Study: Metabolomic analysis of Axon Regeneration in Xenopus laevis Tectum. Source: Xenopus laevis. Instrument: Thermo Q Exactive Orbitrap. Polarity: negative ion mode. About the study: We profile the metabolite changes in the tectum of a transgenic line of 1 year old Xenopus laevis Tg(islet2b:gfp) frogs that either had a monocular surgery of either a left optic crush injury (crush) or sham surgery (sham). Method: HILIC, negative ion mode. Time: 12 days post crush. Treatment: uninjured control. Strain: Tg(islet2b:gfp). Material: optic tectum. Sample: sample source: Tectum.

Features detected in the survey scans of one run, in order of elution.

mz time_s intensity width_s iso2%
144.8939 314 3.6e4 9 -
336.0781 314 3.3e4 8 -
344.9793 315 4.4e4 9 -
90.9963 317 3.1e5 7 -
178.9767 317 2.7e5 6 -
162.9816 317 2.1e5 14 -
92.0084 317 1.5e5 4 -
90.5177 317 9.7e4 27 -
90.9097 317 7.4e4 10 -
144.0657 317 4.1e4 4 -
90.9790 318 1.9e5 4 -
90.9896 318 1.6e5 10 -
126.9793 318 6.3e4 13 -
91.0079 320 3.5e5 9 -
82.9529 320 3.4e5 10 -
91.0179 320 2.1e5 4 -
179.9021 320 1.9e5 6 -
258.0467 320 6.2e4 7 -
293.0070 320 5.5e4 23 -
168.9886 320 4.6e4 14 -
134.0462 321 3.3e5 5 -
182.8961 321 3.2e5 4 -
231.9315 321 2.9e5 5 -
155.8733 321 2.8e5 5 -
126.8800 321 2.6e5 5 -
215.8682 321 2.6e5 5 -
249.9419 321 2.6e5 5 -
191.9284 321 2.5e5 3 -
336.8591 321 2.4e5 3 -
221.8003 321 2.3e5 4 -
136.9088 321 2.2e5 4 -
524.2786 321 2.2e5 4 -
148.0064 321 2.1e5 4 -
194.9238 321 2.0e5 4 -
176.8166 321 2.0e5 3 -
156.0558 321 1.8e5 4 -
421.2270 321 1.8e5 8 -
223.7982 321 1.8e5 3 -
144.9424 321 1.7e5 4 -
151.0252 321 1.7e5 5 -
260.1406 321 1.7e5 6 -
238.8582 321 1.6e5 6 -
566.3469 321 1.5e5 4 -
125.8992 321 1.5e5 4 -
185.8651 321 1.5e5 6 -
135.9700 321 1.5e5 6 -
178.8148 321 1.5e5 3 -
246.1248 321 1.5e5 10 -
217.8653 321 1.5e5 8 -
568.2688 321 1.4e5 5 -
232.1090 321 1.4e5 4 -
203.9468 321 1.3e5 4 -
84.9499 321 1.2e5 9 -
130.0135 321 1.2e5 12 -
139.0010 321 1.2e5 3 -
125.8981 321 1.1e5 7 -
240.8552 321 1.1e5 7 -
258.9161 321 1.1e5 5 -
500.2789 321 1.0e5 3 -
328.1281 321 9.5e4 3 -
233.9306 321 8.7e4 7 -
264.1355 321 8.6e4 9 -
219.0903 321 8.6e4 4 -
168.8747 321 8.0e4 13 -
538.3155 321 7.9e4 8 -
181.8993 321 7.2e4 8 -
293.1763 321 6.8e4 15 -
87.7175 321 6.8e4 13 -
282.0380 321 6.6e4 6 -
163.8462 321 6.3e4 6 -
171.8703 321 5.7e4 6 -
91.8757 321 5.7e4 9 -
137.0905 321 4.8e4 27 -
149.0235 321 4.8e4 8 -
256.0497 322 2.1e5 7 -
128.8770 322 1.4e5 5 -
87.7181 322 7.4e4 16 -
299.8663 322 7.2e4 6 -
789.4396 322 6.3e4 19 -
993.5916 322 6.0e4 6 -
261.8132 322 5.6e4 10 -
126.9348 323 9.5e4 18 -
175.0605 323 4.2e4 12 -
134.0462 324 1.5e5 7 -
164.9265 324 9.9e4 12 -
119.0339 324 6.2e4 19 -
128.0172 324 5.5e4 7 -
87.7202 324 5.1e4 20 -
162.0859 324 3.4e4 8 -
130.0499 325 3.0e5 13 -
221.8521 325 2.0e5 6 -
250.1117 325 1.0e5 6 -
91.4905 325 7.4e4 7 -
91.0257 326 3.8e5 4 -
200.8050 326 2.4e5 9 -
144.9223 326 2.2e5 6 -
203.7987 326 2.1e5 4 -
102.9557 326 2.1e5 18 -
184.0740 326 2.0e5 8 -
91.0183 326 1.7e5 13 -
159.8443 326 1.2e5 5 -
91.0718 326 1.1e5 12 -
90.9527 326 9.1e4 26 -
104.9527 326 8.7e4 4 -
256.8219 326 7.2e4 7 -
169.8732 326 5.7e4 9 -
115.0138 327 4.4e4 12 -
144.0657 327 3.6e4 7 -
146.0450 327 3.4e4 14 -
87.7181 327 3.1e4 14 -
153.8677 329 2.8e5 5 -
155.8648 329 1.0e5 4 -
181.0807 329 3.6e4 9 -
132.8992 330 3.5e5 5 -
137.8909 330 2.4e5 4 -
173.9255 330 1.7e5 6 -
150.8887 330 1.6e5 4 -
117.9276 330 1.6e5 9 -
108.9008 330 1.4e5 14 -
110.8979 330 1.2e5 7 -
117.9352 330 1.2e5 3 -
160.9176 330 1.2e5 8 -
194.9054 330 1.1e5 3 -
133.9226 330 1.1e5 7 -
118.9232 330 1.1e5 7 -
158.9383 330 7.2e4 13 -
208.9343 330 5.4e4 6 -
789.4230 330 5.2e4 14 -
116.9198 332 2.9e5 9 -
286.0812 332 2.3e5 5 -
215.0325 332 2.2e5 5 -
179.8917 332 1.7e5 6 -
145.9304 332 1.2e5 10 -
171.9462 332 1.1e5 5 -
236.0327 332 1.1e5 8 -
174.0940 332 1.1e5 4 -
113.9252 332 1.0e5 12 -
256.0595 332 7.4e4 6 -
117.9180 332 7.1e4 4 -
136.1065 332 6.9e4 16 -
182.0220 332 6.1e4 5 -
193.9263 332 5.9e4 15 -
114.9330 332 5.9e4 12 -
190.9208 332 4.9e4 10 -
120.9278 332 4.6e4 15 -
250.1118 332 3.9e4 4 -
186.0711 332 2.6e4 13 -
236.0961 332 2.3e4 5 -
209.0677 333 1.5e5 6 -
293.0495 333 8.8e4 7 -
202.8917 333 6.4e4 14 -
256.0496 333 5.3e4 6 -
219.0905 333 2.5e4 8 -
258.9178 333 2.1e4 8 -
198.9447 333 1.6e4 13 -
90.9939 334 2.6e5 9 -
91.0255 335 2.3e5 3 -
90.9791 335 1.7e5 4 -
101.0233 335 3.0e4 9 -
91.0113 336 3.5e5 5 -
114.0168 336 2.2e5 6 -
187.9414 336 1.6e5 12 -
196.9465 336 1.1e5 13 -
269.0883 336 8.6e4 8 -
266.0885 336 7.4e4 9 -
156.0559 336 5.3e4 4 -
264.1357 336 4.4e4 12 -
201.9572 336 4.2e4 10 -
132.9149 336 4.0e4 8 -
172.1098 336 2.6e4 10 -
149.0447 336 1.8e4 10 -
117.9240 336 1.4e4 5 -
179.0556 337 2.7e5 9 -
120.9268 337 2.4e5 14 -
212.9207 337 2.3e5 16 -
172.0837 337 8.8e4 8 -
321.2109 337 5.6e4 9 -
254.1248 337 5.4e4 6 -
209.0680 337 3.6e4 6 -
214.9189 337 3.6e4 12 -
142.9743 337 3.1e4 13 -
172.0644 337 2.5e4 8 -
286.8539 337 2.3e4 5 -
161.0448 337 2.2e4 7 -
172.1477 337 1.7e4 10 -
90.5175 337 1.6e4 7 -
245.9722 337 1.3e4 19 -
155.9510 337 1.2e4 13 -
132.8669 338 1.1e5 4 -
134.8640 338 9.3e4 4 -
280.9087 338 4.9e4 13 -
179.9022 338 4.3e4 13 -
285.0365 338 3.6e4 6 -
93.0090 338 2.9e4 4 -
275.0076 338 2.5e4 7 -
235.0837 338 2.2e4 6 -
165.0218 338 1.8e4 8 -
128.9549 338 1.7e4 5 -
288.8514 338 1.5e4 8 -
216.0361 338 1.5e4 5 -
